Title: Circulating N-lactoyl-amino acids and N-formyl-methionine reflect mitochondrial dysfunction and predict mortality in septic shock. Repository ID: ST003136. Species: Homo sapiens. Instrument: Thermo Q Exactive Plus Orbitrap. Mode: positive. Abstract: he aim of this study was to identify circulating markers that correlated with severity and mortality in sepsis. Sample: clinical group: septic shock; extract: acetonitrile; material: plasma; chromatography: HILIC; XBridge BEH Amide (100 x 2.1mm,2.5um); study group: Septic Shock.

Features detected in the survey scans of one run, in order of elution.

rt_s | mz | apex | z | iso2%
247 | 119.073 | 2.1e5 | - | -
247 | 210.089 | 2.1e5 | - | -
247 | 234.167 | 2.1e5 | - | -
247 | 659.328 | 1.8e5 | - | -
247 | 643.333 | 1.7e5 | - | -
247 | 435.164 | 1.7e5 | - | -
247 | 634.378 | 1.5e5 | - | -
247 | 475.247 | 1.4e5 | - | -
247 | 641.317 | 1.2e5 | - | -
247 | 119.366 | 1.1e5 | - | -
247 | 675.323 | 1.1e5 | - | -
248 | 247.048 | 1.4e6 | - | -
248 | 253.056 | 1.2e6 | 1 | -
248 | 163.086 | 4.6e5 | - | -
248 | 894.010 | 4.6e5 | 1 | 38
248 | 275.124 | 4.4e5 | - | -
248 | 723.881 | 4.4e5 | - | -
248 | 174.055 | 4.2e5 | - | -
248 | 513.299 | 4.0e5 | 1 | -
248 | 183.076 | 3.5e5 | - | -
248 | 198.062 | 3.3e5 | - | -
248 | 578.338 | 3.2e5 | - | -
248 | 297.106 | 3.0e5 | - | -
248 | 685.924 | 2.7e5 | - | -
248 | 516.274 | 2.4e5 | - | -
248 | 915.991 | 2.3e5 | - | -
248 | 214.143 | 2.2e5 | - | -
248 | 911.997 | 2.0e5 | - | -
248 | 173.081 | 1.9e5 | - | -
248 | 214.048 | 1.7e5 | - | -
248 | 725.879 | 1.5e5 | - | -
248 | 912.928 | 1.5e5 | - | -
248 | 452.139 | 1.4e5 | - | -
248 | 236.170 | 1.3e5 | - | -
248 | 150.055 | 1.3e5 | - | -
248 | 483.122 | 1.2e5 | - | -
248 | 461.140 | 1.2e5 | - | -
248 | 188.176 | 1.2e5 | - | -
248 | 673.307 | 1.1e5 | - | -
248 | 99.067 | 1.0e5 | - | -
248 | 94.554 | 9.9e4 | - | -
248 | 116.107 | 8.1e4 | - | -
249 | 296.149 | 1.0e6 | - | -
249 | 534.312 | 7.6e5 | 1 | -
249 | 281.113 | 6.1e5 | - | -
249 | 707.907 | 6.1e5 | 1 | 26
249 | 702.952 | 6.0e5 | - | -
249 | 85.028 | 5.0e5 | - | -
249 | 303.095 | 4.9e5 | - | -
249 | 646.416 | 4.2e5 | 1 | -
249 | 477.213 | 3.9e5 | - | -
249 | 546.326 | 2.6e5 | - | -
249 | 704.949 | 2.4e5 | - | -
249 | 794.468 | 2.1e5 | - | -
249 | 491.315 | 1.5e5 | - | -
249 | 654.228 | 1.2e5 | - | -
249 | 687.922 | 1.0e5 | - | -
249 | 622.364 | 1.0e5 | - | -
249 | 317.161 | 8.7e4 | - | -
251 | 591.317 | 9.0e5 | 1 | -
251 | 149.019 | 2.8e5 | - | -
251 | 261.094 | 2.7e5 | - | -
251 | 154.061 | 2.7e5 | - | -
251 | 651.370 | 2.3e5 | - | -
251 | 615.315 | 1.9e5 | 1 | -
251 | 551.282 | 1.3e5 | - | -
251 | 211.053 | 1.2e5 | - | -
251 | 495.240 | 1.1e5 | - | -
251 | 472.327 | 9.2e4 | - | -
252 | 112.051 | 1.1e6 | - | -
252 | 266.075 | 9.0e5 | - | -
252 | 244.093 | 6.8e5 | - | -
252 | 268.090 | 5.4e5 | - | -
252 | 451.136 | 5.3e5 | - | -
252 | 304.161 | 4.9e5 | - | -
252 | 444.222 | 4.4e5 | - | -
252 | 632.363 | 4.3e5 | 1 | -
252 | 326.146 | 3.2e5 | - | -
252 | 203.139 | 3.1e5 | - | -
252 | 287.160 | 2.8e5 | - | -
252 | 256.097 | 1.9e5 | - | -
252 | 284.064 | 1.8e5 | - | -
252 | 217.068 | 1.6e5 | - | -
252 | 135.003 | 1.6e5 | - | -
252 | 282.049 | 1.5e5 | - | -
252 | 223.021 | 1.4e5 | - | -
252 | 226.082 | 1.3e5 | - | -
252 | 430.161 | 1.3e5 | - | -
252 | 254.136 | 1.2e5 | - | -
252 | 481.218 | 1.0e5 | - | -
252 | 424.269 | 9.8e4 | - | -
252 | 473.118 | 9.7e4 | - | -
252 | 309.142 | 9.2e4 | - | -
253 | 263.103 | 7.2e5 | 1 | -
253 | 815.816 | 6.1e5 | - | -
253 | 187.058 | 4.5e5 | - | -
253 | 451.215 | 3.3e5 | 1 | -
253 | 385.207 | 3.2e5 | - | -
253 | 176.066 | 2.5e5 | - | -
253 | 304.212 | 1.9e5 | - | -
253 | 390.121 | 1.7e5 | - | -
253 | 589.302 | 1.6e5 | 1 | -
253 | 257.074 | 1.0e5 | - | -
253 | 693.332 | 9.0e4 | - | -
254 | 489.299 | 5.4e5 | 1 | -
254 | 981.950 | 5.2e5 | 1 | -
254 | 423.162 | 3.1e5 | - | -
254 | 511.284 | 2.3e5 | - | -
254 | 86.426 | 2.2e5 | - | -
254 | 300.155 | 1.7e5 | - | -
254 | 75.031 | 1.1e5 | - | -
254 | 249.116 | 8.2e4 | - | -
255 | 472.275 | 1.5e6 | - | -
255 | 341.180 | 1.3e6 | 1 | -
255 | 985.946 | 1.1e6 | 1 | -
255 | 379.136 | 9.5e5 | 1 | -
255 | 146.118 | 3.3e5 | - | -
255 | 87.093 | 3.0e5 | - | -
255 | 516.301 | 2.7e5 | - | -
255 | 399.233 | 2.6e5 | - | -
255 | 233.150 | 2.4e5 | - | -
255 | 188.092 | 2.2e5 | - | -
255 | 103.039 | 1.7e5 | - | -
255 | 245.092 | 1.2e5 | - | -
255 | 630.348 | 1.2e5 | - | -
255 | 131.278 | 9.7e4 | - | -
255 | 544.309 | 7.0e4 | - | -
256 | 335.110 | 1.2e6 | 1 | -
256 | 88.317 | 1.0e6 | - | -
256 | 121.085 | 8.6e5 | - | -
256 | 173.128 | 6.3e5 | - | -
256 | 305.186 | 6.2e5 | - | -
256 | 402.285 | 5.7e5 | 1 | -
256 | 355.207 | 4.1e5 | - | -
256 | 462.233 | 4.0e5 | - | -
256 | 100.991 | 3.9e5 | - | -
256 | 104.769 | 2.0e5 | - | -
256 | 190.107 | 1.4e5 | - | -
256 | 184.064 | 1.3e5 | - | -
256 | 266.106 | 1.2e5 | - | -
256 | 898.935 | 1.1e5 | - | -
258 | 115.087 | 8.6e5 | - | -
258 | 353.219 | 6.4e5 | 2 | -
258 | 101.105 | 4.1e5 | - | -
258 | 132.066 | 4.0e5 | - | -
258 | 705.432 | 3.3e5 | 1 | -
258 | 90.055 | 3.1e5 | - | -
258 | 86.539 | 3.1e5 | - | -
258 | 558.882 | 2.9e5 | - | -
258 | 560.306 | 2.8e5 | - | -
258 | 313.931 | 2.3e5 | - | -
258 | 818.887 | 2.0e5 | - | -
258 | 837.890 | 1.8e5 | - | -
258 | 198.719 | 1.6e5 | - | -
258 | 386.983 | 1.4e5 | - | -
258 | 891.941 | 1.3e5 | - | -
258 | 88.542 | 1.2e5 | - | -
258 | 331.941 | 1.0e5 | - | -
258 | 218.139 | 1.0e5 | - | -
258 | 408.179 | 1.0e5 | - | -
258 | 477.263 | 9.4e4 | - | -
258 | 769.365 | 8.5e4 | 1 | -
258 | 143.082 | 8.0e4 | - | -
258 | 691.319 | 7.4e4 | - | -
258 | 627.339 | 6.4e4 | - | -
258 | 184.133 | 6.4e4 | - | -
259 | 230.139 | 6.6e5 | 1 | -
259 | 582.126 | 6.4e5 | - | -
259 | 180.102 | 5.4e5 | - | -
259 | 404.264 | 4.0e5 | - | -
259 | 192.102 | 3.2e5 | - | -
259 | 92.877 | 2.4e5 | - | -
259 | 196.060 | 1.8e5 | - | -
259 | 767.349 | 1.5e5 | 1 | -
259 | 155.045 | 1.4e5 | - | -
259 | 286.060 | 1.3e5 | - | -
259 | 414.053 | 1.0e5 | - | -
259 | 822.920 | 1.0e5 | - | -
259 | 200.092 | 9.7e4 | - | -
259 | 209.128 | 8.3e4 | - | -
259 | 97.076 | 7.2e4 | - | -
259 | 300.134 | 6.8e4 | - | -
260 | 396.043 | 1.1e6 | - | -
260 | 311.181 | 8.7e5 | - | -
260 | 245.077 | 7.4e5 | - | -
260 | 235.118 | 6.7e5 | - | -
260 | 295.151 | 6.0e5 | - | -
260 | 207.123 | 5.5e5 | - | -
260 | 267.059 | 3.2e5 | - | -
260 | 487.283 | 3.1e5 | 1 | -
260 | 273.170 | 2.9e5 | - | -
260 | 418.207 | 2.7e5 | - | -
260 | 237.148 | 2.6e5 | - | -
260 | 255.159 | 2.4e5 | - | -
260 | 209.056 | 2.1e5 | - | -
260 | 324.058 | 1.8e5 | - | -
260 | 133.086 | 1.6e5 | - | -
260 | 479.202 | 1.5e5 | - | -
260 | 618.384 | 1.3e5 | - | -
260 | 125.004 | 1.2e5 | - | -
260 | 89.060 | 1.2e5 | - | -
260 | 227.103 | 1.2e5 | - | -
260 | 126.012 | 1.2e5 | - | -
260 | 339.191 | 9.8e4 | - | -
260 | 167.027 | 8.7e4 | - | -
260 | 174.112 | 7.3e4 | - | -
260 | 686.795 | 6.8e4 | - | -
261 | 503.114 | 1.1e6 | - | -
261 | 242.067 | 1.1e6 | 2 | -
261 | 337.175 | 5.3e5 | 1 | -
261 | 400.269 | 4.5e5 | - | -
261 | 244.064 | 3.3e5 | - | -
261 | 168.077 | 2.4e5 | - | -
261 | 96.081 | 2.3e5 | - | -
261 | 186.112 | 1.7e5 | - | -
261 | 134.118 | 1.6e5 | - | -
261 | 263.139 | 1.4e5 | - | -
261 | 677.338 | 1.4e5 | - | -
261 | 288.181 | 1.2e5 | - | -
261 | 368.048 | 1.2e5 | - | -
261 | 264.144 | 9.0e4 | - | -
261 | 543.280 | 8.5e4 | - | -
261 | 156.022 | 8.4e4 | - | -
261 | 141.066 | 7.6e4 | - | -
261 | 398.039 | 7.4e4 | - | -
262 | 114.055 | 5.1e5 | - | -
262 | 606.348 | 5.0e5 | 1 | -
262 | 103.039 | 3.9e5 | - | -
262 | 202.108 | 1.6e5 | - | -
262 | 771.380 | 1.1e5 | - | -
263 | 114.066 | 1.1e6 | - | -
263 | 135.044 | 9.3e5 | 1 | -
263 | 191.091 | 8.9e5 | - | -
263 | 152.071 | 7.6e5 | 1 | -
263 | 247.058 | 5.6e5 | - | -
263 | 304.161 | 4.0e5 | - | -
263 | 87.044 | 3.4e5 | - | -
263 | 267.155 | 2.9e5 | - | -
263 | 632.400 | 2.6e5 | - | -
263 | 284.099 | 2.2e5 | - | -
263 | 928.921 | 2.2e5 | 1 | -
263 | 254.160 | 2.1e5 | - | -
263 | 615.373 | 1.7e5 | - | -
263 | 152.057 | 1.6e5 | - | -
263 | 402.248 | 1.4e5 | - | -
263 | 106.065 | 1.4e5 | - | -
263 | 403.320 | 1.3e5 | - | -
263 | 385.310 | 1.0e5 | - | -
263 | 235.133 | 8.2e4 | - | -
265 | 100.076 | 1.1e6 | - | -
265 | 274.165 | 6.9e5 | 1 | -
265 | 293.136 | 5.9e5 | - | -
265 | 268.090 | 5.9e5 | 1 | -
265 | 160.097 | 5.7e5 | - | -
265 | 140.038 | 3.8e5 | - | -
265 | 321.181 | 3.5e5 | - | -
265 | 237.087 | 3.1e5 | - | -
265 | 463.283 | 2.4e5 | - | -
265 | 279.134 | 2.2e5 | - | -
265 | 504.117 | 2.2e5 | - | -
265 | 243.134 | 1.7e5 | - | -
265 | 519.088 | 1.6e5 | - | -
265 | 292.174 | 1.6e5 | - | -
265 | 159.149 | 1.5e5 | - | -
265 | 215.139 | 1.4e5 | - | -
265 | 452.275 | 1.3e5 | - | -
265 | 309.110 | 1.1e5 | - | -
265 | 257.226 | 8.8e4 | - | -
265 | 583.341 | 7.3e4 | - | -
265 | 525.307 | 6.7e4 | - | -
265 | 245.113 | 6.4e4 | - | -
266 | 132.106 | 8.6e5 | - | -
266 | 144.066 | 4.6e5 | - | -
266 | 348.238 | 3.8e5 | - | -
266 | 319.165 | 1.8e5 | - | -
266 | 188.128 | 1.6e5 | - | -
266 | 284.064 | 1.4e5 | - | -
266 | 330.158 | 1.4e5 | - | -
266 | 401.273 | 1.2e5 | - | -
266 | 171.113 | 1.1e5 | - | -
266 | 591.345 | 7.5e4 | - | -
266 | 115.075 | 7.2e4 | - | -
267 | 906.940 | 1.3e6 | 1 | -
267 | 215.103 | 9.3e5 | - | -
267 | 158.081 | 7.0e5 | - | -
267 | 221.092 | 6.2e5 | - | -
267 | 408.084 | 6.2e5 | 1 | 33
267 | 133.099 | 4.6e5 | - | -
267 | 134.106 | 4.5e5 | - | -
267 | 176.066 | 3.2e5 | - | -
267 | 604.333 | 3.0e5 | 1 | -
267 | 275.123 | 2.4e5 | - | -
267 | 72.081 | 2.3e5 | - | -
267 | 134.109 | 2.2e5 | - | -
267 | 140.071 | 2.2e5 | - | -
267 | 176.092 | 2.1e5 | - | -
267 | 127.050 | 2.0e5 | - | -
267 | 132.051 | 1.9e5 | - | -
267 | 237.019 | 1.5e5 | - | -
267 | 122.064 | 1.2e5 | - | -
267 | 98.060 | 1.2e5 | - | -
267 | 479.243 | 1.0e5 | - | -
267 | 180.063 | 1.0e5 | - | -
267 | 249.110 | 1.0e5 | - | -
267 | 197.078 | 1.0e5 | - | -
267 | 430.066 | 9.0e4 | - | -
267 | 217.068 | 7.9e4 | - | -
267 | 259.069 | 6.8e4 | - | -
267 | 817.817 | 6.4e4 | - | -
268 | 172.097 | 1.1e6 | 1 | -
268 | 148.097 | 1.0e6 | - | -
268 | 186.112 | 9.6e5 | 1 | -
268 | 88.076 | 7.4e5 | - | -
268 | 132.098 | 5.2e5 | - | -
268 | 182.081 | 4.3e5 | 1 | -
268 | 164.071 | 3.3e5 | - | -
268 | 156.065 | 3.1e5 | - | -
268 | 291.120 | 2.5e5 | - | -
268 | 420.122 | 2.4e5 | - | -
268 | 475.247 | 1.8e5 | - | -
268 | 174.076 | 1.5e5 | - | -
268 | 196.058 | 1.4e5 | - | -
268 | 203.081 | 1.3e5 | - | -
268 | 455.286 | 1.3e5 | - | -
268 | 157.072 | 1.1e5 | - | -
268 | 82.065 | 1.1e5 | - | -
268 | 297.106 | 9.6e4 | - | -
268 | 324.080 | 7.4e4 | - | -
268 | 73.076 | 7.0e4 | - | -
268 | 117.102 | 6.8e4 | - | -
268 | 442.104 | 6.6e4 | - | -
269 | 129.102 | 4.8e5 | - | -
269 | 138.055 | 4.1e5 | - | -
269 | 162.112 | 3.2e5 | - | -
269 | 353.192 | 3.1e5 | - | -
269 | 147.076 | 3.0e5 | - | -
269 | 346.174 | 2.6e5 | - | -
269 | 75.055 | 2.0e5 | - | -
269 | 430.161 | 1.5e5 | - | -
269 | 194.079 | 1.4e5 | - | -
269 | 120.066 | 1.3e5 | - | -
269 | 857.802 | 1.2e5 | - | -
269 | 192.123 | 1.1e5 | - | -
269 | 242.113 | 9.2e4 | - | -
269 | 349.111 | 8.7e4 | - | -
271 | 204.087 | 1.5e6 | 1 | -
271 | 175.058 | 1.0e6 | - | -
271 | 122.081 | 7.0e5 | - | -
271 | 184.058 | 6.8e5 | - | -
271 | 222.097 | 6.6e5 | 1 | 6
271 | 162.076 | 6.6e5 | - | -
271 | 128.071 | 5.6e5 | - | -
271 | 186.076 | 5.4e5 | - | -
271 | 230.139 | 3.3e5 | - | -
271 | 277.176 | 3.1e5 | - | -
271 | 194.102 | 2.8e5 | - | -
271 | 104.142 | 2.6e5 | - | -
271 | 465.169 | 2.5e5 | - | -
271 | 492.143 | 2.4e5 | 1 | -
271 | 585.270 | 2.3e5 | 1 | -
271 | 206.040 | 2.1e5 | - | -
271 | 192.102 | 2.0e5 | - | -
271 | 951.912 | 1.9e5 | - | -
271 | 359.124 | 1.8e5 | - | -
271 | 199.058 | 1.6e5 | - | -
271 | 126.055 | 1.6e5 | - | -
271 | 128.953 | 1.3e5 | - | -
271 | 296.170 | 1.2e5 | - | -
271 | 321.078 | 9.9e4 | - | -
271 | 96.044 | 6.8e4 | - | -
271 | 415.114 | 6.7e4 | - | -
272 | 260.053 | 1.3e6 | 1 | 7
272 | 132.066 | 1.1e6 | - | -
272 | 154.047 | 7.1e5 | - | -
272 | 165.076 | 5.2e5 | - | -
272 | 182.102 | 4.3e5 | - | -
272 | 512.170 | 4.1e5 | 1 | -
272 | 534.151 | 3.2e5 | 1 | -
272 | 147.085 | 3.2e5 | - | -
272 | 538.149 | 2.4e5 | 1 | -
272 | 215.064 | 1.7e5 | - | -
272 | 203.032 | 1.3e5 | - | -
272 | 279.031 | 1.2e5 | - | -
272 | 103.530 | 9.6e4 | - | -
272 | 76.039 | 8.6e4 | - | -
272 | 170.118 | 8.3e4 | - | -
273 | 926.912 | 1.3e6 | 1 | -
273 | 102.055 | 7.8e5 | - | -
273 | 261.217 | 6.0e5 | - | -
273 | 162.014 | 5.8e5 | - | -
273 | 85.028 | 5.3e5 | - | -
273 | 194.022 | 4.2e5 | - | -
273 | 148.043 | 3.6e5 | - | -
273 | 148.114 | 2.9e5 | - | -
273 | 240.121 | 2.6e5 | - | -
273 | 87.026 | 2.5e5 | - | -
273 | 937.333 | 2.0e5 | 1 | -
273 | 306.002 | 1.8e5 | - | -
273 | 189.123 | 1.7e5 | - | -
273 | 243.183 | 1.6e5 | - | -
